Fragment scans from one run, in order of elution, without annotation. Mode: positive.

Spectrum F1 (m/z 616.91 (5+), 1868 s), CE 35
strong (>30%): 1998.1827 1996.3590 1994.9348 1986.6566 774.6935
medium (5-30%): 1988.0110 1984.3771 1979.3610 1965.9379 1958.6639 1935.3915 767.4927 731.9854 517.0007

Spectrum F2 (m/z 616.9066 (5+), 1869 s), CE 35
strong (>30%): 1997.6271 1962.5115
medium (5-30%): 1998.6552 1985.0607 1983.2321 1980.3258 1972.2625 1960.5829 1958.9301 1910.9701 1903.0961 774.6536 767.4260 516.8394

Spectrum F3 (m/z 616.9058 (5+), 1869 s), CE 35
strong (>30%): 1999.7577 1995.4823 1978.4226 1977.0331 1975.1788 1954.9958 1951.9226 774.7712 767.7369 516.8971
medium (5-30%): 1950.1267 1895.6591 632.9310 512.3102

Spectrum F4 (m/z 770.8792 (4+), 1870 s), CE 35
strong (>30%): 1999.3126 1993.5306 1990.3175 1914.4924 1907.4506 1897.6917 1861.2028 909.2795 633.5554 632.9182
medium (5-30%): 1997.9222 1988.8304 1963.5499 910.0356

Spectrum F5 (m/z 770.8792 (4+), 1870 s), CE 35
strong (>30%): 1965.0110 1958.3824 1947.0902 909.2581 633.1826
medium (5-30%): 1999.4602 1975.9113 1973.0590 1903.0725 1884.1749 1851.6414 910.4587 697.8387 634.1981

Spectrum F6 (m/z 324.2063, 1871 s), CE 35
strong (>30%): 268.1259
weak (<5%): 212.0941

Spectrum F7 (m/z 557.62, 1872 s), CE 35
strong (>30%): 533.0346 460.4509 425.6845 412.0730 411.2889
medium (5-30%): 546.2402 523.6131 500.3786 495.6804 472.3747 417.0347 408.3547 379.3533 359.7906

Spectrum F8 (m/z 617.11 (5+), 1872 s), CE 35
strong (>30%): 1979.7435 1963.4188 1948.6849
medium (5-30%): 1977.2073 1975.2390 1972.3260 1964.9537 1943.2135 1938.2332 1937.1565 1907.5114 774.5262 767.5576 732.1330

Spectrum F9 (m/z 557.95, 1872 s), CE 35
strong (>30%): 532.9926 425.7352 411.4868 376.4352
medium (5-30%): 546.1226 539.0783 523.8762 508.4221 494.4301 442.8488 426.4028 417.0530 379.1041 250.9809

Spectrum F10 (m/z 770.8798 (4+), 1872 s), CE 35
strong (>30%): 1998.5177
medium (5-30%): 1999.2377 1987.8810 1986.6891 1983.2664 1978.6208 1967.1155 1961.2897 1951.9586 1930.2013 1928.4218 1926.4586 1888.9446 1873.1761

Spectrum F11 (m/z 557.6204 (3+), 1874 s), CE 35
strong (>30%): 850.6876 822.5746 821.5161 767.9093 724.3908 532.7827 425.8144 412.0212 411.3512 358.6793
medium (5-30%): 461.5392 460.8528 417.1248 376.6299

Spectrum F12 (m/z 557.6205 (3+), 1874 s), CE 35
strong (>30%): 850.4847 822.5133 821.5383 425.8333 411.4517
medium (5-30%): 851.5528 741.9571 724.5951 702.9253 532.8544 500.4289 402.8858 376.3891 251.2841

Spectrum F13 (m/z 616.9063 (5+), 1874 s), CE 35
strong (>30%): 1997.8646 1961.1829 1933.2175 1929.2491 1924.6840 1904.5432 1861.1741 774.6256 768.0325 516.9069
medium (5-30%): 1998.9402 1987.8503 1955.1941 1838.6732

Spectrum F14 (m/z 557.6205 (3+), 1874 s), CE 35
strong (>30%): 822.6016 821.5532 532.9050 425.8727 412.1974 411.2717
medium (5-30%): 851.5525 850.6516 768.2478 546.2236 523.7078 426.8300 376.5746 361.3931

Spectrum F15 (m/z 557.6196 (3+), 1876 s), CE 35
strong (>30%): 850.7311 822.6053 821.5513 702.3348 532.8509 411.7142
medium (5-30%): 767.9429 724.7026 425.8676 417.4345 412.4625 379.2392 377.0202 376.3118

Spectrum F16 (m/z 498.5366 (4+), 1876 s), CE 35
strong (>30%): 1979.7313 1967.6610 1956.5746 1926.7469 1914.9534 625.4454 622.6910 621.9446 616.0496 490.0579
medium (5-30%): 1966.7395 1955.7438 610.2087 588.3452

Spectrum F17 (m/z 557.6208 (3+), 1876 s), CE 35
strong (>30%): 850.5029 821.5242 532.8408 411.4564
medium (5-30%): 822.5026 702.5790 527.1507 523.7864 460.7847 426.5341 425.7822 396.4354 376.4319 361.3870

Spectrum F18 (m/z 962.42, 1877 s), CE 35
strong (>30%): 890.4183 880.1861 854.3184
medium (5-30%): 781.5562 658.9563 637.0937 463.3443

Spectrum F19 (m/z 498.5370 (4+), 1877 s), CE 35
strong (>30%): 1982.9768 622.1619 616.0244 490.1207
medium (5-30%): 1984.1516 1978.9044 1928.4535 817.7429 625.5450 610.3256 601.0989 588.3619 581.8194 425.1134

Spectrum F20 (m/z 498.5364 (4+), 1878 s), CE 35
strong (>30%): 625.4587 622.0656 616.1524 588.4833 490.2080
medium (5-30%): 1989.5701 1988.3583 1934.2689 817.7856 610.2407 604.4391 601.0117 581.9670 382.0966

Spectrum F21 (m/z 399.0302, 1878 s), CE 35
strong (>30%): 392.4434 388.0914 382.1342
medium (5-30%): 388.9799 382.8472 351.3806 318.8255
weak (<5%): 390.3302 380.6025 345.6578 345.0352

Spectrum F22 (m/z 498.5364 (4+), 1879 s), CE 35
strong (>30%): 1975.1937 1951.7838 1947.3148 1877.5045 622.1533 490.1488
medium (5-30%): 1940.4564 1915.2941 1896.7179 625.4920 616.4392 610.3085 588.3179 582.4286

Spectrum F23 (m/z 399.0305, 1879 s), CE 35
strong (>30%): 392.3035 388.1714 382.1315
medium (5-30%): 390.4988 389.2216 387.0686 382.7960 351.7015 345.8531

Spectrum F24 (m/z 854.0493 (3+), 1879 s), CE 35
strong (>30%): 1992.7532 1982.1053
medium (5-30%): 1998.5360 1985.4237 1971.0511 1962.5095 1957.1771 1946.2258 1918.6555 1908.9153 1877.1630 1778.1223
weak (<5%): 1979.4584 1903.5592

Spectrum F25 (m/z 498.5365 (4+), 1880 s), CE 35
strong (>30%): 1981.6550 1974.1897 625.2803 621.9726 616.0478 588.3325 490.3208
medium (5-30%): 1979.5867 1970.6393 1819.9091 817.8057 622.6361 610.1187 582.0012

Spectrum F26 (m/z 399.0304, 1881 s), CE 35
strong (>30%): 392.3074 388.1810 382.2430
medium (5-30%): 351.1512 345.2606 318.7824 269.8029

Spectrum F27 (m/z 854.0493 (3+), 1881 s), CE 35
strong (>30%): 1995.5360 1993.6371 1982.2538 1972.6555 1960.8469 821.7122
medium (5-30%): 1999.7426 1987.1740 1966.0792 1951.8986 1950.3201 1946.2664 822.3165 815.8995

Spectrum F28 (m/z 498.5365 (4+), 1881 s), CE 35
strong (>30%): 1976.5647 625.5745 622.0798 490.1460
medium (5-30%): 1985.9128 1979.2699 1965.9073 1913.5494 1887.0160 616.6126 615.8679 588.9010 588.0989 582.2461

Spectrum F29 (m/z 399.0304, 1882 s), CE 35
strong (>30%): 392.3174 388.7748 388.1253 382.1127
medium (5-30%): 390.5040 382.8468 351.2532 318.9816
weak (<5%): 389.4471 375.8892 323.2054

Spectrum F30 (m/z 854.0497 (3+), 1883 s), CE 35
strong (>30%): 1992.5272 821.8557
medium (5-30%): 1998.8846 1997.4161 1987.8889 1983.6379 1976.1404 1967.2911 1964.4447 1948.4796 1927.5092 1916.0682 1891.5236 816.0285

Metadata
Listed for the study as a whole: food metagenome, blank sample
MS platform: LTQ-FT (Thermo Fisher Scientific)
Sample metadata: food: Liquid milk; organism: food metagenome
Dataset: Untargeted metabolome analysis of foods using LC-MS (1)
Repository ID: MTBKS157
